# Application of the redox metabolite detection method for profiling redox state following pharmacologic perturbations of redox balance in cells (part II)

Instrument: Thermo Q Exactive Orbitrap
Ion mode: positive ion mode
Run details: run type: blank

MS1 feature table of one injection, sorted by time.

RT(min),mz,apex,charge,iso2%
0.14,394.034,3.8e4,-,-
0.19,489.359,4.0e4,-,-
0.19,226.039,3.5e4,-,-
0.22,433.254,4.1e4,-,-
0.22,196.126,3.7e4,-,-
0.27,318.154,3.4e4,-,-
0.27,248.113,3.1e4,-,-
0.29,182.190,4.2e4,-,-
0.29,196.154,3.4e4,-,-
0.29,87.044,3.2e4,-,-
0.32,184.002,4.3e4,-,-
0.32,368.962,4.2e4,-,-
0.32,370.958,2.8e4,-,-
0.34,364.342,3.5e4,-,-
0.37,184.889,4.0e4,-,-
0.39,158.986,4.2e4,-,-
0.39,264.253,3.8e4,-,-
0.39,139.016,3.5e4,-,-
0.42,127.087,3.9e4,-,-
0.42,428.373,3.7e4,-,-
0.42,444.270,3.7e4,-,-
0.42,123.055,3.6e4,-,-
0.42,290.269,3.4e4,-,-
0.42,196.995,3.3e4,-,-
0.42,166.134,3.2e4,-,-
0.44,713.610,3.5e4,-,-
0.47,125.084,4.4e4,-,-
0.47,126.103,4.2e4,-,-
0.47,224.908,3.4e4,-,-
0.49,621.439,4.2e4,-,-
0.49,123.080,3.8e4,-,-
0.49,341.270,3.4e4,-,-
0.52,364.342,4.2e4,-,-
0.54,155.154,3.9e4,-,-
0.54,198.124,3.9e4,-,-
0.54,117.066,3.8e4,-,-
0.54,550.217,3.2e4,-,-
0.57,170.165,4.4e4,-,-
0.57,184.153,4.3e4,-,-
0.57,105.954,4.1e4,-,-
0.57,560.415,4.0e4,-,-
0.57,117.102,3.5e4,-,-
0.57,254.160,3.3e4,-,-
0.59,114.104,3.8e4,-,-
0.62,112.089,3.8e4,-,-
0.64,121.966,4.0e4,-,-
0.64,400.305,3.9e4,-,-
0.64,590.425,3.8e4,-,-
0.64,229.191,3.7e4,-,-
0.67,180.102,3.8e4,-,-
0.67,136.076,3.4e4,-,-
0.69,456.307,3.6e4,-,-
0.74,461.272,3.6e4,-,-
0.74,235.081,3.3e4,-,-
0.74,520.485,3.3e4,-,-
0.77,251.070,4.0e4,-,-
0.77,212.085,3.8e4,-,-
0.77,279.180,3.7e4,-,-
0.77,196.126,3.7e4,-,-
0.77,223.064,3.3e4,-,-
0.79,264.253,3.9e4,-,-
0.79,185.154,3.8e4,-,-
0.79,254.994,3.5e4,-,-
0.82,199.144,4.3e4,-,-
0.82,463.147,4.0e4,-,-
0.82,278.269,4.0e4,-,-
0.82,451.280,3.9e4,-,-
0.82,482.273,3.7e4,-,-
0.82,87.044,3.2e4,-,-
0.84,392.038,4.3e4,-,-
0.84,168.150,4.1e4,-,-
0.84,564.358,4.0e4,-,-
0.84,182.190,3.9e4,-,-
0.84,164.128,3.9e4,-,-
0.84,254.160,3.8e4,-,-
0.84,621.439,3.3e4,-,-
0.86,168.123,4.3e4,-,-
0.86,588.501,4.1e4,-,-
0.86,154.098,3.8e4,-,-
0.86,298.186,3.8e4,-,-
0.86,156.102,3.7e4,-,-
0.86,152.118,3.6e4,-,-
0.86,159.157,3.3e4,-,-
0.89,130.967,4.5e4,-,-
0.89,126.091,4.4e4,-,-
0.89,141.130,4.2e4,-,-
0.89,415.389,4.0e4,-,-
0.91,475.382,4.1e4,-,-
0.91,262.165,4.1e4,-,-
0.91,114.104,3.3e4,-,-
0.91,178.036,3.2e4,-,-
0.94,166.098,4.0e4,-,-
0.94,306.099,3.8e4,-,-
0.94,452.394,3.5e4,-,-
0.94,341.270,3.4e4,-,-
0.96,162.907,3.1e4,-,-
0.99,146.154,3.7e4,-,-
1.01,107.967,4.5e4,-,-
1.01,156.077,4.2e4,-,-
1.01,127.075,3.7e4,-,-
1.01,170.093,3.6e4,-,-
1.05,198.113,3.4e4,-,-
1.09,327.078,4.2e4,-,-
1.16,161.165,4.3e4,-,-
1.20,177.055,4.4e4,-,-
1.20,201.160,4.4e4,-,-
1.20,482.272,4.3e4,-,-
1.20,152.118,3.9e4,-,-
1.20,352.321,3.7e4,-,-
1.23,327.078,4.5e4,-,-
1.23,238.180,4.0e4,-,-
1.31,359.237,4.1e4,-,-
1.34,217.107,4.4e4,-,-
1.34,113.060,4.2e4,-,-
1.34,214.984,4.1e4,-,-
1.34,221.074,3.9e4,-,-
1.41,185.154,4.2e4,-,-
1.41,186.149,4.0e4,-,-
1.41,359.205,3.6e4,-,-
1.45,198.113,3.4e4,-,-
1.45,376.305,3.2e4,-,-
1.49,212.165,4.0e4,-,-
1.49,157.122,3.6e4,-,-
1.49,168.069,3.4e4,-,-
1.52,304.300,4.4e4,-,-
1.52,126.091,4.1e4,-,-
1.52,124.112,4.0e4,-,-
1.52,196.126,3.6e4,-,-
1.52,169.086,3.1e4,-,-
1.60,217.107,4.3e4,-,-
1.63,326.146,3.7e4,-,-
1.63,341.270,3.4e4,-,-
1.67,186.185,3.7e4,-,-
1.71,213.185,4.2e4,-,-
1.71,212.085,4.2e4,-,-
1.71,832.239,4.0e4,-,-
1.74,378.358,4.4e4,-,-
1.74,466.410,4.3e4,-,-
1.74,144.175,4.2e4,-,-
1.74,336.310,4.1e4,-,-
1.78,140.120,4.4e4,-,-
1.78,143.107,4.3e4,-,-
1.78,341.270,3.4e4,-,-
1.78,308.279,2.7e4,-,-
1.81,304.175,4.2e4,-,-
1.81,437.345,3.9e4,-,-
1.81,186.197,3.9e4,-,-
1.85,113.060,4.0e4,-,-
1.85,139.018,3.6e4,-,-
1.85,446.347,3.6e4,-,-
1.89,533.387,4.2e4,-,-
1.89,150.128,4.2e4,-,-
1.89,186.149,3.8e4,-,-
1.89,155.154,3.8e4,-,-
1.89,261.121,3.7e4,-,-
1.89,577.413,3.5e4,-,-
1.89,220.133,3.5e4,-,-
1.92,294.227,4.4e4,-,-
1.92,126.091,4.1e4,-,-
1.92,433.254,4.1e4,-,-
1.92,226.097,3.9e4,-,-
1.92,186.185,3.8e4,-,-
1.96,85.076,4.5e4,-,-
1.96,266.196,3.7e4,-,-
1.96,166.975,3.6e4,-,-
2.00,376.305,4.1e4,-,-
2.00,232.169,3.6e4,-,-
2.00,383.217,3.5e4,-,-
2.00,89.107,3.2e4,-,-
2.03,107.070,4.0e4,-,-
2.03,286.202,3.7e4,-,-
2.07,214.180,4.4e4,-,-
2.07,88.112,4.2e4,-,-
2.07,145.986,4.0e4,-,-
2.07,171.101,3.9e4,-,-
2.11,278.269,4.3e4,-,-
2.11,306.300,4.3e4,-,-
2.11,251.070,4.2e4,-,-
2.11,400.244,4.1e4,-,-
2.11,139.106,4.1e4,-,-
2.11,214.253,4.0e4,-,-
2.11,150.128,4.0e4,-,-
2.11,378.358,4.0e4,-,-
2.11,186.168,3.6e4,-,-
2.11,489.359,3.1e4,-,-
2.14,520.333,4.4e4,-,-
2.14,125.096,4.2e4,-,-
2.14,336.326,4.2e4,-,-
2.14,185.154,4.1e4,-,-
2.14,325.220,4.1e4,-,-
2.14,109.101,3.2e4,-,-
2.18,229.235,4.5e4,-,-
2.18,168.123,4.4e4,-,-
2.18,111.117,4.2e4,-,-
2.18,352.321,3.9e4,-,-
2.18,308.279,2.8e4,-,-
2.21,227.164,3.9e4,-,-
2.21,198.185,3.7e4,-,-
2.25,180.102,3.7e4,-,-
2.25,232.154,3.1e4,-,-
